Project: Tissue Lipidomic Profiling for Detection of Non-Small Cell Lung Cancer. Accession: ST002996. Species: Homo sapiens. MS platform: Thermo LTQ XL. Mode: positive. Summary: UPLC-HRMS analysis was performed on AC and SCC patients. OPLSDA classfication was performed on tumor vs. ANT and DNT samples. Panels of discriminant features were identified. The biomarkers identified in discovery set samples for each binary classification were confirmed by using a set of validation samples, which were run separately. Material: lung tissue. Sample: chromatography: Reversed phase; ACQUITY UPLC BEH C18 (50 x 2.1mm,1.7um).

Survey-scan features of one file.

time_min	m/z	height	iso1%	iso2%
13.77	739.627	1.7e6	-	-
13.77	840.574	1.5e6	-	-
13.77	792.669	1.3e6	-	-
13.77	126.421	1.0e6	-	-
13.77	782.641	9.6e5	-	-
13.77	735.660	8.0e5	-	-
13.77	667.527	6.6e5	-	-
13.79	747.608	7.3e6	-	-
13.79	670.610	4.9e6	-	-
13.79	920.710	3.9e6	81	-
13.79	736.607	1.4e6	-	-
13.79	845.721	1.4e6	-	-
13.79	752.637	1.3e6	-	-
13.83	612.607	2.3e6	-	-
13.85	816.082	2.3e6	103	-
13.85	847.726	1.4e6	-	-
13.85	735.606	8.7e5	-	-
13.87	159.042	4.5e6	-	-
13.87	867.731	1.9e6	-	-
13.88	125.000	7.4e6	-	-
13.88	816.338	5.1e6	55	-
13.88	204.173	3.6e6	-	-
13.88	815.041	2.0e6	-	-
13.88	797.689	1.8e6	-	-
13.90	204.050	1.2e6	-	-
13.90	956.737	8.7e5	-	-
13.92	185.057	4.8e6	-	-
13.92	896.709	4.3e6	61	-
13.92	816.600	3.5e6	-	-
13.92	786.629	1.4e6	-	-
13.92	1139.815	1.0e6	-	-
13.94	815.824	4.4e6	-	-
13.94	656.632	4.1e6	52	-
13.94	815.081	3.7e6	-	-
13.94	866.699	2.0e6	-	-
13.94	654.638	1.9e6	-	-
13.98	873.751	2.6e6	56	-
13.98	1150.816	1.1e6	102	-
13.98	720.553	9.7e5	-	-
13.98	685.652	9.1e5	-	-
13.99	773.651	5.2e6	-	-
13.99	772.621	1.1e6	-	-
13.99	676.623	8.4e5	-	-
14.01	738.624	2.9e6	46	-
14.01	904.715	1.8e6	49	-
14.01	901.671	1.7e6	-	-
14.01	899.654	1.5e6	-	-
14.01	798.635	1.2e6	-	-
14.01	684.201	1.1e6	-	-
14.01	634.641	1.0e6	-	-
14.01	704.556	8.4e5	-	-
14.01	863.696	7.8e5	-	-
14.03	689.643	4.0e6	56	-
14.03	896.636	2.4e6	72	-
14.03	845.738	2.2e6	-	-
14.03	661.612	1.6e6	-	-
14.03	791.632	1.6e6	-	-
14.05	853.687	1.4e6	-	-
14.05	849.634	1.4e6	-	-
14.05	824.652	1.1e6	-	-
14.05	653.655	1.0e6	-	-
14.07	778.654	2.0e6	41	-
14.07	834.676	2.0e6	-	-
14.07	748.576	1.5e6	-	-
14.07	819.592	1.5e6	-	-
14.07	858.692	1.2e6	-	-
14.07	782.643	7.7e5	-	-
14.09	906.731	4.7e6	55	-
14.09	855.734	2.9e6	-	-
14.09	749.623	2.7e6	32	-
14.09	1026.773	1.5e6	64	-
14.09	761.649	1.1e6	-	-
14.09	662.616	7.6e5	-	-
14.09	261.242	5.5e5	-	-
14.12	295.227	3.1e6	-	-
14.12	277.216	1.9e6	-	-
14.12	799.669	1.7e6	-	-
14.12	816.322	1.5e6	-	-
14.12	792.670	1.4e6	-	-
14.12	600.608	9.9e5	-	-
14.12	207.426	7.3e5	-	-
14.12	171.149	6.4e5	-	-
14.14	369.351	6.8e6	31	-
14.14	861.740	5.3e6	58	-
14.14	644.633	5.2e6	52	-
14.14	851.698	4.0e6	-	-
14.14	663.573	3.9e6	-	-
14.14	367.336	2.5e6	-	-
14.14	707.684	1.8e6	-	-
14.14	536.576	1.3e6	46	-
14.14	765.611	9.3e5	-	-
14.16	695.683	1.6e6	-	-
14.16	884.708	1.1e6	-	-
14.16	862.671	1.1e6	-	-
14.16	798.680	9.1e5	-	-
14.16	598.576	7.8e5	-	-
14.16	783.605	5.9e5	-	-
14.16	671.576	5.7e5	-	-
14.18	859.726	2.8e6	63	-
14.18	680.665	1.5e6	53	-
14.18	906.773	1.3e6	69	-
14.18	840.573	1.2e6	-	-
14.18	612.556	7.5e5	-	-
14.18	279.232	6.8e5	-	-
14.18	602.522	6.4e5	-	-
14.18	705.561	5.5e5	-	-
14.18	659.406	4.8e5	-	-
14.18	692.661	4.8e5	-	-
14.20	786.599	7.7e6	-	-
14.20	658.611	4.2e6	45	-
14.20	758.568	2.8e6	-	-
14.20	620.598	1.1e6	-	-
14.20	646.641	8.2e5	-	-
14.20	932.790	8.1e5	-	-
14.20	368.339	7.9e5	-	-
14.20	684.625	6.1e5	-	-
14.20	304.300	5.6e5	-	-
14.22	670.610	6.2e6	45	-
14.22	760.620	4.8e6	61	-
14.22	836.649	4.2e6	-	-
14.22	706.681	3.3e6	-	-
14.22	666.638	2.5e6	54	-
14.22	1164.834	2.1e6	69	-
14.22	607.565	2.1e6	53	-
14.22	642.602	1.9e6	48	97
14.22	674.583	1.3e6	-	-
14.22	647.558	1.3e6	-	-
14.22	867.731	9.9e5	-	-
14.22	788.543	8.4e5	-	-
14.22	668.618	7.7e5	-	-
14.22	648.571	4.4e5	-	-
14.22	284.294	4.3e5	-	-
14.24	826.711	2.9e6	-	-
14.24	816.806	1.1e6	-	-
14.24	691.639	9.6e5	-	-
14.24	800.673	8.6e5	-	-
14.24	694.634	8.3e5	-	-
14.24	366.373	8.3e5	-	-
14.27	912.764	2.5e6	57	-
14.27	686.584	1.3e6	45	-
14.27	809.652	1.1e6	-	-
14.27	808.700	1.0e6	-	-
14.27	661.667	1.0e6	-	-
14.27	205.086	4.2e5	-	-
14.29	888.668	3.9e6	51	17
14.29	835.665	3.5e6	-	-
14.29	692.701	1.9e6	-	-
14.29	102.128	1.3e6	-	-
14.29	861.676	1.1e6	-	-
14.29	868.674	1.0e6	65	-
14.29	291.216	7.6e5	-	-
14.29	814.559	7.2e5	-	-
14.29	296.258	6.3e5	-	-
14.29	118.065	5.1e5	-	-
14.31	832.733	7.7e6	27	-
14.31	922.724	6.9e6	65	-
14.31	795.628	6.4e6	59	17
14.31	792.565	3.1e6	-	-
14.31	1052.787	2.2e6	69	-
14.31	792.610	1.5e6	-	-
14.31	197.081	1.2e6	-	-
14.31	817.609	1.2e6	-	-
14.31	904.756	1.1e6	-	-
14.31	720.649	8.8e5	-	-
14.31	879.743	7.1e5	-	-
14.31	949.745	6.3e5	-	-
14.31	389.397	4.9e5	-	-
14.33	639.647	4.2e6	23	-
14.33	869.748	4.2e6	49	-
14.33	698.641	3.4e6	38	-
14.33	734.712	1.7e6	-	-
14.33	361.273	1.7e6	-	-
14.33	886.749	1.6e6	76	-
14.33	847.292	1.4e6	-	-
14.33	848.290	1.3e6	-	-
14.33	864.685	1.0e6	-	-
14.33	602.587	9.2e5	-	-
14.33	616.603	8.1e5	-	-
14.33	881.681	7.2e5	-	-
14.33	781.631	5.8e5	-	-
14.35	865.713	6.4e6	54	-
14.35	740.522	2.4e6	59	-
14.35	846.293	1.6e6	-	-
14.35	766.650	1.1e6	-	-
14.35	682.669	1.1e6	-	-
14.35	549.488	1.0e6	-	-
14.35	210.930	8.0e5	-	-
14.35	778.574	7.4e5	-	-
14.37	828.703	1.9e6	-	-
14.37	1039.882	1.3e6	-	-
14.37	793.613	8.2e5	-	-
14.37	625.518	6.8e5	-	-
14.37	180.086	6.0e5	-	-
14.39	614.623	7.7e6	44	-
14.39	856.677	6.4e6	51	-
14.39	282.279	3.6e6	19	-
14.39	694.682	3.5e6	-	-
14.39	1002.775	3.3e6	64	20
14.39	162.659	2.5e6	-	-
14.39	158.156	1.1e6	-	-
